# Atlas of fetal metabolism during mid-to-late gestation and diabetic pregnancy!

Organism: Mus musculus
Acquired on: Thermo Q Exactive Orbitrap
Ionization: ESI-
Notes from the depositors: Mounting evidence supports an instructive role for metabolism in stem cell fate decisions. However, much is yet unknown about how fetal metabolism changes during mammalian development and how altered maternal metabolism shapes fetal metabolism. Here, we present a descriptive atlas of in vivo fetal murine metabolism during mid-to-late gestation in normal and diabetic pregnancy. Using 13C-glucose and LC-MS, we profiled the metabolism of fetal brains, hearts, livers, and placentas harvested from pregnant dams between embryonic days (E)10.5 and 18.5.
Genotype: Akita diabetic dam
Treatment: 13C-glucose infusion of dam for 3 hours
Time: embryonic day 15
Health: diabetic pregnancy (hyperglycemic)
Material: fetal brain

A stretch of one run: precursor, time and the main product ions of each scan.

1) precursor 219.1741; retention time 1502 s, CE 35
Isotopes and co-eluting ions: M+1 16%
strong (>30%): 219.174
weak (<5%): 219.083 219.115 219.139 219.219 219.253

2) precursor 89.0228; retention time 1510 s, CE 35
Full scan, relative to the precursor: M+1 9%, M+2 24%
strong (>30%): 89.023
medium (5-30%): 59.012 73.010
weak (<5%): 62.908

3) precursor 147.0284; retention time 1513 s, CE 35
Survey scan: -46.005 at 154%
strong (>30%): 59.012 81.888 82.884 134.046 147.027

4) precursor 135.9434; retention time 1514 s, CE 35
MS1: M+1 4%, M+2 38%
strong (>30%): 109.940 135.943

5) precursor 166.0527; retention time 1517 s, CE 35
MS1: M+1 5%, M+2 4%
strong (>30%): 79.956 166.053
medium (5-30%): 68.994
weak (<5%): 80.964

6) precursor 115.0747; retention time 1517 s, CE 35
strong (>30%): 71.012 115.075
medium (5-30%): 59.012 68.994 71.049
weak (<5%): 51.904 64.983

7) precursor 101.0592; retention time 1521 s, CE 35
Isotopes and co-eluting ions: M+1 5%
strong (>30%): 56.994 60.992 101.059
medium (5-30%): 99.041

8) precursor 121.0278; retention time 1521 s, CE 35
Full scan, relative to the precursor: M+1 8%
strong (>30%): 94.991 121.028
medium (5-30%): 93.033

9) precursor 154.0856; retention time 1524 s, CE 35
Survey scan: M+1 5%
strong (>30%): 154.086
medium (5-30%): 78.978 110.060 123.059
weak (<5%): 72.043

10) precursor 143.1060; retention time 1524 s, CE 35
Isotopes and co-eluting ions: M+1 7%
strong (>30%): 143.106
medium (5-30%): 78.999 91.960 99.044 99.080

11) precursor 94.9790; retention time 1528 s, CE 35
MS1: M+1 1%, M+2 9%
strong (>30%): 76.968 94.979

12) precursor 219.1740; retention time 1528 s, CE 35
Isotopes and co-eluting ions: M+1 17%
strong (>30%): 219.174
weak (<5%): 219.082 219.116 219.131 219.208 219.254

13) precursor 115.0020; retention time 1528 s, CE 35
strong (>30%): 71.012
medium (5-30%): 68.994 71.049 115.002
weak (<5%): 68.889 80.082

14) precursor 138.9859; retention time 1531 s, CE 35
strong (>30%): 78.957 113.933
medium (5-30%): 60.055 67.989 73.028 74.992 80.029

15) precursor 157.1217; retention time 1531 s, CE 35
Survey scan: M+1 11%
strong (>30%): 157.122
medium (5-30%): 113.059
weak (<5%): 60.942 90.970

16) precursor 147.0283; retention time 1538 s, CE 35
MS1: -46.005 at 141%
strong (>30%): 52.963 83.903 116.915 147.028

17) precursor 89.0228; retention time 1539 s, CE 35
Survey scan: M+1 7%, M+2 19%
strong (>30%): 89.023
weak (<5%): 59.012 60.019 69.915 71.012 73.010

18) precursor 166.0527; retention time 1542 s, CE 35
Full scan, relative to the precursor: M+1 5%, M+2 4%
strong (>30%): 79.956 166.053
medium (5-30%): 68.994
weak (<5%): 80.964

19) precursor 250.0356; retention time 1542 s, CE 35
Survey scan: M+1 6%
strong (>30%): 166.053

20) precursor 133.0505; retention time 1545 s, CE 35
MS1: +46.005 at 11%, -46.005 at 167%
strong (>30%): 133.050
medium (5-30%): 68.994

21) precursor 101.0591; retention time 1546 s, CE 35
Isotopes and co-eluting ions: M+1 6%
strong (>30%): 56.994 60.992 101.059
weak (<5%): 73.028 99.041

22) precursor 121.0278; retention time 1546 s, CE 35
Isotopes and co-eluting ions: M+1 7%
strong (>30%): 121.028
medium (5-30%): 63.959 79.956 93.033 94.991

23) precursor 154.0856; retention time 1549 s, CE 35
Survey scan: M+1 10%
strong (>30%): 154.086
medium (5-30%): 57.912 85.003 96.854 127.025

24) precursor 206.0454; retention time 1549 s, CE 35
strong (>30%): 166.053
weak (<5%): 79.956 166.032

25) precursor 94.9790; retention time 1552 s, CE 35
strong (>30%): 76.968 94.979

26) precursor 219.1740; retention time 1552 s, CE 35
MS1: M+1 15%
strong (>30%): 219.174
weak (<5%): 219.091 219.114 219.219 219.247 219.271

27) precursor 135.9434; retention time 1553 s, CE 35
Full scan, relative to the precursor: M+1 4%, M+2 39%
strong (>30%): 109.940 135.943

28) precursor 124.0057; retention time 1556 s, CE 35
strong (>30%): 54.991 56.994 66.908 124.005

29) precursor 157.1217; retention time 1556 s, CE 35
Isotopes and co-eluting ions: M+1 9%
strong (>30%): 157.122
medium (5-30%): 90.970 113.059
weak (<5%): 98.091

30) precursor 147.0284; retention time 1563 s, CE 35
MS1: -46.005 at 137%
strong (>30%): 67.974 87.008 107.935 147.027
medium (5-30%): 63.986 85.027

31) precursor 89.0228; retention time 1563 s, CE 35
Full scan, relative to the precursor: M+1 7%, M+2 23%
strong (>30%): 89.023
medium (5-30%): 59.012 73.010
weak (<5%): 50.911 85.939

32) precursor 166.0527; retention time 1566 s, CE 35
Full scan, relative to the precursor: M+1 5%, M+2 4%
strong (>30%): 79.956 166.053
medium (5-30%): 68.994
weak (<5%): 80.963

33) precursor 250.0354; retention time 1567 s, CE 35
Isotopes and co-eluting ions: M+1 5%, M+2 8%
strong (>30%): 166.053

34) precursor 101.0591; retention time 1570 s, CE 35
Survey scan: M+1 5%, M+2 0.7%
strong (>30%): 56.994 60.992 101.059
weak (<5%): 61.987 99.041

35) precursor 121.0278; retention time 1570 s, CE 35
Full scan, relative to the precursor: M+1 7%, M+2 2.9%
strong (>30%): 121.028
medium (5-30%): 79.956 93.033 94.991 102.070 110.958

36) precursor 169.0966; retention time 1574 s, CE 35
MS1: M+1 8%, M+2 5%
strong (>30%): 169.096
medium (5-30%): 71.012
weak (<5%): 57.033 58.896 82.028 125.095 140.069

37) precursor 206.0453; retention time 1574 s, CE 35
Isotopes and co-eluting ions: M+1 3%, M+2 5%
strong (>30%): 166.053
medium (5-30%): 79.956

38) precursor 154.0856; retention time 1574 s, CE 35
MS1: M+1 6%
strong (>30%): 154.086
medium (5-30%): 61.940 85.003 100.043 127.024

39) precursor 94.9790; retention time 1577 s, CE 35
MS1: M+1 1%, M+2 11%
strong (>30%): 76.968 94.979

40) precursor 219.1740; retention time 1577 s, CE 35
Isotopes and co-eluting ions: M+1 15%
strong (>30%): 219.174
weak (<5%): 219.076 219.114 219.209 219.258

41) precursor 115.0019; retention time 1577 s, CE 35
strong (>30%): 71.012
medium (5-30%): 68.994 71.049 115.002
weak (<5%): 59.012

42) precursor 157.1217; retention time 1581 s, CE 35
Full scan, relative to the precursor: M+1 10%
strong (>30%): 157.122
medium (5-30%): 90.970 113.059
weak (<5%): 54.946 139.838

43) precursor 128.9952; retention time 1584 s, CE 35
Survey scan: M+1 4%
strong (>30%): 58.992 68.994 128.995
medium (5-30%): 85.028
weak (<5%): 61.966 111.044

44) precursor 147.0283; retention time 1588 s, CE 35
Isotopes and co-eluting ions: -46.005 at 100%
strong (>30%): 52.212 61.675 80.058 97.572 147.026
medium (5-30%): 55.573

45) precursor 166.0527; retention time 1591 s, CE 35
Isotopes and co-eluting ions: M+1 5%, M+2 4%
strong (>30%): 79.956 166.053
medium (5-30%): 68.994
weak (<5%): 80.963 122.966

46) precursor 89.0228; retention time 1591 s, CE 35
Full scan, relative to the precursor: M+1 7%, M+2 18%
strong (>30%): 89.023
medium (5-30%): 73.010
weak (<5%): 61.711

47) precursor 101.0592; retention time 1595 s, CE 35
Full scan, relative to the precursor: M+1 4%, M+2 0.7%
strong (>30%): 56.994 60.992 101.059
weak (<5%): 61.987 73.028 99.041

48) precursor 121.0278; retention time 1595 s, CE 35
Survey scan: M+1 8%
strong (>30%): 121.028
medium (5-30%): 66.903 69.092 79.956 93.033 94.991

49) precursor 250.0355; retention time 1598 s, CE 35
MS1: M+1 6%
strong (>30%): 166.053
weak (<5%): 79.956

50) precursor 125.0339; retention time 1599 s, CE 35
strong (>30%): 54.168 62.854

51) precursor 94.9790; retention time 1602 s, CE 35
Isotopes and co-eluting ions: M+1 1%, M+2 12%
strong (>30%): 76.968 94.979

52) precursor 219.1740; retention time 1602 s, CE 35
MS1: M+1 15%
strong (>30%): 219.174
weak (<5%): 219.082 219.116 219.220 219.254

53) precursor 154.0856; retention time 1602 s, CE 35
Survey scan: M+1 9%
strong (>30%): 154.086
medium (5-30%): 85.003 95.487 126.332 127.024

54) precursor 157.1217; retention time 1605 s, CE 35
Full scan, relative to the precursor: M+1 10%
strong (>30%): 157.122
medium (5-30%): 90.970 113.059
weak (<5%): 105.939 140.057

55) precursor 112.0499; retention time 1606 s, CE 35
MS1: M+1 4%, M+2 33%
strong (>30%): 68.994 112.050
weak (<5%): 50.635 53.507 70.315 86.677 100.402

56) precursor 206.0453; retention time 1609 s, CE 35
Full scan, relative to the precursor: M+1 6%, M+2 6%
strong (>30%): 166.053
medium (5-30%): 79.956

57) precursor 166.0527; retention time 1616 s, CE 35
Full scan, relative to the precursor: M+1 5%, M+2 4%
strong (>30%): 79.956 166.053
medium (5-30%): 68.994
weak (<5%): 80.964 122.966

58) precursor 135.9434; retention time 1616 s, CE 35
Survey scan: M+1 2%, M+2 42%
strong (>30%): 109.940 135.943

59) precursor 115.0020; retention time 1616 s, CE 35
strong (>30%): 71.012
medium (5-30%): 68.994 71.049 115.002
weak (<5%): 59.012

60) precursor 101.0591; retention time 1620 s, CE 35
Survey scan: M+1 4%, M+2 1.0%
strong (>30%): 56.994 60.992 101.059
weak (<5%): 61.987 73.028 99.041

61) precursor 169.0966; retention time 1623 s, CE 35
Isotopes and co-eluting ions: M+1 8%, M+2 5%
strong (>30%): 169.097
medium (5-30%): 71.012 125.095
weak (<5%): 140.070 142.085 153.090

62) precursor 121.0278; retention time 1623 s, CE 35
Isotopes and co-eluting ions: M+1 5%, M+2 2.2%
strong (>30%): 121.028
medium (5-30%): 50.126 50.484 51.207 64.576 77.267 87.764 89.472 91.243 93.033 93.472 94.992

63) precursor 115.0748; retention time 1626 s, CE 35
strong (>30%): 71.012
medium (5-30%): 68.994 71.048 115.075
weak (<5%): 59.012 97.029

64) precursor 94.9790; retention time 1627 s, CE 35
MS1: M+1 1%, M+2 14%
strong (>30%): 76.968 94.979

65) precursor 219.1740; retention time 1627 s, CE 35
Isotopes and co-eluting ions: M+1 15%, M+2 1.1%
strong (>30%): 219.174
weak (<5%): 219.091 219.132 219.138 219.247 219.271

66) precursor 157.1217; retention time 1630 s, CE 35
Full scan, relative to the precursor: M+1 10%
strong (>30%): 157.122
medium (5-30%): 90.969 113.059
weak (<5%): 54.049 113.096 126.019

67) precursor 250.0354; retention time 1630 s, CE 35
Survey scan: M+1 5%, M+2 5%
strong (>30%): 166.053

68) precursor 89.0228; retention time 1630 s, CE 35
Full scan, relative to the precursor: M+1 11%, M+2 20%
strong (>30%): 89.023
weak (<5%): 50.995 58.611 70.197 74.805

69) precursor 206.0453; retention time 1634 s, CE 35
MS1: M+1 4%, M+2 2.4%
strong (>30%): 166.053
medium (5-30%): 79.956

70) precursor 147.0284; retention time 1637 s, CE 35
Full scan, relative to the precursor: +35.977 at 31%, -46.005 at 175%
strong (>30%): 61.987 69.926 116.880 147.028

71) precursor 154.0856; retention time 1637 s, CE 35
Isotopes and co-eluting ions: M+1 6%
strong (>30%): 154.086
medium (5-30%): 64.054 105.087 127.025 141.950

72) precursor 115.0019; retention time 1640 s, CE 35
strong (>30%): 60.992 72.968 73.028
medium (5-30%): 55.077 59.012 99.007

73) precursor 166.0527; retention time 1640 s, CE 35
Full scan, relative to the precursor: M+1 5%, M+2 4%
strong (>30%): 79.956 166.053
medium (5-30%): 68.994
weak (<5%): 80.963

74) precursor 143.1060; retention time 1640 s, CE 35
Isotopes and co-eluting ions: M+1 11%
strong (>30%): 99.043 143.106
medium (5-30%): 78.998 86.997 112.902

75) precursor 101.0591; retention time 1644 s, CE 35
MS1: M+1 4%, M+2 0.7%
strong (>30%): 56.994 60.992 101.059
medium (5-30%): 99.041

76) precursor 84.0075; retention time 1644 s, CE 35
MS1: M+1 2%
strong (>30%): 62.898 67.074 80.004 80.910

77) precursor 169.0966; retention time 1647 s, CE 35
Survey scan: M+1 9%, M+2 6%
strong (>30%): 169.097
medium (5-30%): 71.012
weak (<5%): 123.090 125.096

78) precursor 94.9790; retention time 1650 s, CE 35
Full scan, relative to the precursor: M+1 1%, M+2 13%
strong (>30%): 76.968 94.979

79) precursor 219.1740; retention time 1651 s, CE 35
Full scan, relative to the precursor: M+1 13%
strong (>30%): 219.174
weak (<5%): 219.096 219.117 219.131 219.138 219.263

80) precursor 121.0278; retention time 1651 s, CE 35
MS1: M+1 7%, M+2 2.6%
strong (>30%): 121.028
medium (5-30%): 59.957 79.956 93.033 94.991

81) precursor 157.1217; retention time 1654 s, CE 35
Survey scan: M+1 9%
strong (>30%): 157.122
medium (5-30%): 90.970 113.059

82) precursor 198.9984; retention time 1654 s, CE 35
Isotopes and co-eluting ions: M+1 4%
strong (>30%): 128.995
medium (5-30%): 58.992 68.994 146.986
weak (<5%): 180.942

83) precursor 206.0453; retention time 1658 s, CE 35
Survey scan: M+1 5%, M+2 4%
strong (>30%): 166.053
medium (5-30%): 79.955

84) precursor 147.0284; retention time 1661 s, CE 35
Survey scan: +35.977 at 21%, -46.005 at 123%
strong (>30%): 59.937 61.987 147.028

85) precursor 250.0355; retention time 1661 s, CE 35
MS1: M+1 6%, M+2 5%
strong (>30%): 166.053

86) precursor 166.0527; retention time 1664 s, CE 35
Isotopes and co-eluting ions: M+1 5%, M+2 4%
strong (>30%): 79.956 166.053
medium (5-30%): 68.994
weak (<5%): 80.964 122.966

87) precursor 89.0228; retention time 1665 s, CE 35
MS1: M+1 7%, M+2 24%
strong (>30%): 89.023
medium (5-30%): 73.010
weak (<5%): 69.088 71.012 71.997

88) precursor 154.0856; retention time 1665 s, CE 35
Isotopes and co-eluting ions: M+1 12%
strong (>30%): 154.086
medium (5-30%): 51.932 60.004 127.025

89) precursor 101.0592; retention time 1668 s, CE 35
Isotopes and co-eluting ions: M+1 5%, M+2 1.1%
strong (>30%): 56.994 60.992 101.059
weak (<5%): 61.987 73.028 99.041

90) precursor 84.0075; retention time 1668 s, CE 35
strong (>30%): 51.105 56.480 62.568 63.045 63.824 80.721

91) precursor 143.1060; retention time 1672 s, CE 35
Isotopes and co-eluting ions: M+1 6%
strong (>30%): 143.106
medium (5-30%): 78.998 99.043
